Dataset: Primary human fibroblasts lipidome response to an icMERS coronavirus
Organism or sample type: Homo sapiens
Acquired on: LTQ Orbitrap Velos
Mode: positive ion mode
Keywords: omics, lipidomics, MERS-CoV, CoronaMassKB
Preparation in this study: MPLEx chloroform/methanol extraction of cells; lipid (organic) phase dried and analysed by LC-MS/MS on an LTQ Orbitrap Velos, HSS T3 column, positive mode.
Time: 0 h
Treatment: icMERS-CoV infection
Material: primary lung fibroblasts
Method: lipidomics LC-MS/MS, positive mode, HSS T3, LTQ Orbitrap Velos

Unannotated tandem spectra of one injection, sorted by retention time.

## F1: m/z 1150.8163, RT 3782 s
303.312 (rel. 16)
371.111 (rel. 34)
403.331 (rel. 26)
478.391 (rel. 21)
485.327 (rel. 16)
498.480 (rel. 20)
499.525 (rel. 22)
501.678 (rel. 40)
521.447 (rel. 17)
522.483 (rel. 42)
524.408 (rel. 15)
548.750 (rel. 76)
551.509 (rel. 30)
553.516 (rel. 11)
590.885 (rel. 18)
628.617 (rel. 26)
633.715 (rel. 33)
662.711 (rel. 68)
664.843 (rel. 33)
673.911 (rel. 11)
768.965 (rel. 17)
809.052 (rel. 98)
812.695 (rel. 35)
821.940 (rel. 36)
835.020 (rel. 28)
866.375 (rel. 38)
971.008 (rel. 25)
1043.530 (rel. 14)
1070.826 (rel. 28)
1073.792 (rel. 100)
1091.068 (rel. 12)
1106.679 (rel. 41)
1116.018 (rel. 19)
1132.367 (rel. 50)
1133.146 (rel. 26)
1141.775 (rel. 13)

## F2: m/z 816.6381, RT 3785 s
184.033 (rel. 100)
184.993 (rel. 26)
186.019 (rel. 10)
631.718 (rel. 12)
757.606 (rel. 40)
798.834 (rel. 9)

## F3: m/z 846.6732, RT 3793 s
184.070 (rel. 13)
661.726 (rel. 100)
705.712 (rel. 18)
786.759 (rel. 6)
787.654 (rel. 39)
788.696 (rel. 11)
803.771 (rel. 20)
828.914 (rel. 7)

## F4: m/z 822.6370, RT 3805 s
183.997 (rel. 100)
639.646 (rel. 5)
681.633 (rel. 7)
762.692 (rel. 23)
763.675 (rel. 39)
779.661 (rel. 8)

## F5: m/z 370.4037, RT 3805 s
97.088 (rel. 8)
106.052 (rel. 21)
132.161 (rel. 25)
135.124 (rel. 10)
147.109 (rel. 9)
170.171 (rel. 23)
200.219 (rel. 13)
210.255 (rel. 7)
216.224 (rel. 100)
227.210 (rel. 9)
241.274 (rel. 8)
248.280 (rel. 11)
258.224 (rel. 15)
259.271 (rel. 9)
272.276 (rel. 9)
282.260 (rel. 45)
292.146 (rel. 10)
310.387 (rel. 44)
311.893 (rel. 16)
312.774 (rel. 10)
326.388 (rel. 8)
328.396 (rel. 14)
329.143 (rel. 9)
354.272 (rel. 8)

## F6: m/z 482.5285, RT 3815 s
465.549 (rel. 100)

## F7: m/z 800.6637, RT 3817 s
183.980 (rel. 100)
184.954 (rel. 9)
659.654 (rel. 92)
740.655 (rel. 5)
741.681 (rel. 6)
781.762 (rel. 6)
782.744 (rel. 15)

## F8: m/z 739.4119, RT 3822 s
339.981 (rel. 24)
347.374 (rel. 31)
365.340 (rel. 100)
370.429 (rel. 69)
721.029 (rel. 4)
722.263 (rel. 52)

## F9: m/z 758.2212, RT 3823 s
147.066 (rel. 12)
149.045 (rel. 69)
167.056 (rel. 12)
184.074 (rel. 87)
207.033 (rel. 7)
221.085 (rel. 53)
225.043 (rel. 34)
239.095 (rel. 20)
266.999 (rel. 4)
281.051 (rel. 100)
285.010 (rel. 14)
299.062 (rel. 89)
326.966 (rel. 11)
341.018 (rel. 72)
344.977 (rel. 20)
355.070 (rel. 52)
359.029 (rel. 69)
400.985 (rel. 5)
415.037 (rel. 63)
429.089 (rel. 20)
475.004 (rel. 8)
503.109 (rel. 5)

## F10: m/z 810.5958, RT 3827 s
183.999 (rel. 8)
627.636 (rel. 19)
750.978 (rel. 20)
751.636 (rel. 100)

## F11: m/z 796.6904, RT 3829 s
184.074 (rel. 37)
252.269 (rel. 10)
253.273 (rel. 7)
264.269 (rel. 100)
265.272 (rel. 74)
266.275 (rel. 9)
282.280 (rel. 10)
283.283 (rel. 8)
603.628 (rel. 4)
615.628 (rel. 9)
616.633 (rel. 6)
617.644 (rel. 9)
618.647 (rel. 4)
633.638 (rel. 9)
634.642 (rel. 5)
796.699 (rel. 7)

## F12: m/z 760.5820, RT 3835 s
183.991 (rel. 100)
281.106 (rel. 11)
282.024 (rel. 5)
283.028 (rel. 7)
429.144 (rel. 5)
431.130 (rel. 8)
503.169 (rel. 7)
504.237 (rel. 7)
505.157 (rel. 16)

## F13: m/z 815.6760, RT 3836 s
184.008 (rel. 100)
184.998 (rel. 24)
186.030 (rel. 6)
797.774 (rel. 20)

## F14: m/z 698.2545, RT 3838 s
147.066 (rel. 9)
149.045 (rel. 50)
167.056 (rel. 8)
207.033 (rel. 13)
209.012 (rel. 5)
221.085 (rel. 100)
225.043 (rel. 70)
239.095 (rel. 37)
281.051 (rel. 39)
295.103 (rel. 34)
299.062 (rel. 35)
355.071 (rel. 10)
369.122 (rel. 15)

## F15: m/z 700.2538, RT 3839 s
147.066 (rel. 11)
149.045 (rel. 66)
150.044 (rel. 8)
151.042 (rel. 11)
167.055 (rel. 10)
207.032 (rel. 14)
209.013 (rel. 5)
209.028 (rel. 4)
221.084 (rel. 100)
222.085 (rel. 27)
223.081 (rel. 31)
225.043 (rel. 72)
226.043 (rel. 19)
227.039 (rel. 22)
239.095 (rel. 40)
240.096 (rel. 11)
241.092 (rel. 12)
281.051 (rel. 33)
282.051 (rel. 12)
283.048 (rel. 18)
295.103 (rel. 26)
296.104 (rel. 12)
297.101 (rel. 15)
299.062 (rel. 28)
300.062 (rel. 12)
301.059 (rel. 17)
355.070 (rel. 6)
357.068 (rel. 7)
369.122 (rel. 8)
370.123 (rel. 5)
371.120 (rel. 9)

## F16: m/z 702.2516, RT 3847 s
147.066 (rel. 12)
149.045 (rel. 82)
150.044 (rel. 17)
151.042 (rel. 34)
167.056 (rel. 13)
207.033 (rel. 16)
209.028 (rel. 15)
221.084 (rel. 100)
222.085 (rel. 48)
223.081 (rel. 85)
224.082 (rel. 18)
225.043 (rel. 79)
226.044 (rel. 32)
227.039 (rel. 65)
228.040 (rel. 12)
239.095 (rel. 44)
240.095 (rel. 21)
241.092 (rel. 32)
281.051 (rel. 25)
282.052 (rel. 18)
283.048 (rel. 42)
284.050 (rel. 10)
285.047 (rel. 7)
295.103 (rel. 19)
296.105 (rel. 19)
297.101 (rel. 34)
298.101 (rel. 12)
299.061 (rel. 21)
299.097 (rel. 9)
300.062 (rel. 13)
301.059 (rel. 39)
302.059 (rel. 8)
303.057 (rel. 9)
357.067 (rel. 10)
371.120 (rel. 13)
373.119 (rel. 8)

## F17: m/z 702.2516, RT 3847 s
207.030 (rel. 5)
209.037 (rel. 9)
221.103 (rel. 46)
222.098 (rel. 25)
223.098 (rel. 50)
224.098 (rel. 12)
225.088 (rel. 16)
227.048 (rel. 6)
239.082 (rel. 9)
240.094 (rel. 4)
241.086 (rel. 8)
281.111 (rel. 5)
283.071 (rel. 7)
295.107 (rel. 29)
296.179 (rel. 31)
297.139 (rel. 70)
298.146 (rel. 24)
299.139 (rel. 16)
369.200 (rel. 22)
370.246 (rel. 31)
371.222 (rel. 77)
372.197 (rel. 36)
373.190 (rel. 35)
444.283 (rel. 5)
445.233 (rel. 19)
446.281 (rel. 11)
447.227 (rel. 15)
521.314 (rel. 6)
595.278 (rel. 6)
683.671 (rel. 12)
684.714 (rel. 29)
685.350 (rel. 100)

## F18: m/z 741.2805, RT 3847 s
370.418 (rel. 100)
371.448 (rel. 96)
681.690 (rel. 17)
682.773 (rel. 14)
683.758 (rel. 9)
722.788 (rel. 12)
723.757 (rel. 11)
724.649 (rel. 4)

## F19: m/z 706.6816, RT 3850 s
184.000 (rel. 58)
565.633 (rel. 10)
579.377 (rel. 9)
580.448 (rel. 18)
630.681 (rel. 61)
648.680 (rel. 100)
688.672 (rel. 25)
689.558 (rel. 14)

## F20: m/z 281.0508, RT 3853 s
97.117 (rel. 5)
123.033 (rel. 37)
137.012 (rel. 5)
141.087 (rel. 12)
147.162 (rel. 10)
148.002 (rel. 8)
151.073 (rel. 20)
155.182 (rel. 9)
156.065 (rel. 6)
157.116 (rel. 14)
165.152 (rel. 8)
166.015 (rel. 8)
171.160 (rel. 9)
183.171 (rel. 9)
185.227 (rel. 21)
190.024 (rel. 20)
197.015 (rel. 8)
205.256 (rel. 7)
221.228 (rel. 33)
227.262 (rel. 18)
237.292 (rel. 17)
239.275 (rel. 35)
245.197 (rel. 100)
253.249 (rel. 5)
262.269 (rel. 51)
266.239 (rel. 17)
267.151 (rel. 20)

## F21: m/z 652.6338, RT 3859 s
266.284 (rel. 17)
284.295 (rel. 35)
302.305 (rel. 7)
368.389 (rel. 15)
616.638 (rel. 7)
634.649 (rel. 100)

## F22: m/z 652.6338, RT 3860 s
634.752 (rel. 100)
635.611 (rel. 4)

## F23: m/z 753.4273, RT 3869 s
340.028 (rel. 22)
361.389 (rel. 35)
379.416 (rel. 100)
736.342 (rel. 34)

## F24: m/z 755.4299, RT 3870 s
339.979 (rel. 17)
341.053 (rel. 9)
342.100 (rel. 21)
361.398 (rel. 34)
363.408 (rel. 19)
379.414 (rel. 100)
380.415 (rel. 53)
381.437 (rel. 66)
695.652 (rel. 12)
696.627 (rel. 7)
736.801 (rel. 6)
738.266 (rel. 70)

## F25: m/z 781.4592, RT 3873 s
120.966 (rel. 9)
146.982 (rel. 32)
164.009 (rel. 17)
184.073 (rel. 100)
185.078 (rel. 7)
389.305 (rel. 16)
390.310 (rel. 19)
392.295 (rel. 5)
404.304 (rel. 7)
413.309 (rel. 9)
413.814 (rel. 5)
576.502 (rel. 5)
597.479 (rel. 11)
598.499 (rel. 12)
617.591 (rel. 5)
737.547 (rel. 10)
738.551 (rel. 9)

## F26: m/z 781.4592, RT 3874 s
184.052 (rel. 18)
361.281 (rel. 5)
389.319 (rel. 30)
390.367 (rel. 21)
392.333 (rel. 100)
393.316 (rel. 37)
413.508 (rel. 15)
420.372 (rel. 26)
421.408 (rel. 9)
442.467 (rel. 5)
597.695 (rel. 13)
598.710 (rel. 6)
639.694 (rel. 9)
640.737 (rel. 14)
657.729 (rel. 5)
721.567 (rel. 90)
722.622 (rel. 60)
737.649 (rel. 59)
738.655 (rel. 30)
762.762 (rel. 21)
763.757 (rel. 26)

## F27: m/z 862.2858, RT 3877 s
146.982 (rel. 18)
184.073 (rel. 48)
223.063 (rel. 7)
237.079 (rel. 100)
678.615 (rel. 11)

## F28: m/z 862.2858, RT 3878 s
183.971 (rel. 5)
207.021 (rel. 6)
223.033 (rel. 5)
237.023 (rel. 98)
311.086 (rel. 17)
355.110 (rel. 9)
371.135 (rel. 12)
385.079 (rel. 5)
429.203 (rel. 5)
445.179 (rel. 8)
459.203 (rel. 6)
484.000 (rel. 9)
533.283 (rel. 4)
607.238 (rel. 5)
678.768 (rel. 6)
679.698 (rel. 15)
802.729 (rel. 75)
803.716 (rel. 100)

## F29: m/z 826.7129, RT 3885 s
184.019 (rel. 44)
185.009 (rel. 5)
643.699 (rel. 5)
646.744 (rel. 10)
685.699 (rel. 100)
686.394 (rel. 5)
766.685 (rel. 4)
767.651 (rel. 52)
768.686 (rel. 5)
808.816 (rel. 60)

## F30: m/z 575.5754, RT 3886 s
137.038 (rel. 6)
165.146 (rel. 7)
179.090 (rel. 6)
193.093 (rel. 6)
197.089 (rel. 7)
207.126 (rel. 6)
211.086 (rel. 8)
221.209 (rel. 6)
225.208 (rel. 10)
239.165 (rel. 11)
253.199 (rel. 9)
263.191 (rel. 6)
267.170 (rel. 15)
281.245 (rel. 15)
295.282 (rel. 16)
305.261 (rel. 7)
309.234 (rel. 20)
323.292 (rel. 21)
333.394 (rel. 6)
337.309 (rel. 17)
351.435 (rel. 18)
365.349 (rel. 21)
379.363 (rel. 15)
393.409 (rel. 18)
407.395 (rel. 17)
421.437 (rel. 13)
435.476 (rel. 15)
449.490 (rel. 13)
463.483 (rel. 8)
477.514 (rel. 9)
491.507 (rel. 11)
505.586 (rel. 11)
519.554 (rel. 10)
529.603 (rel. 9)
539.616 (rel. 8)
557.623 (rel. 100)
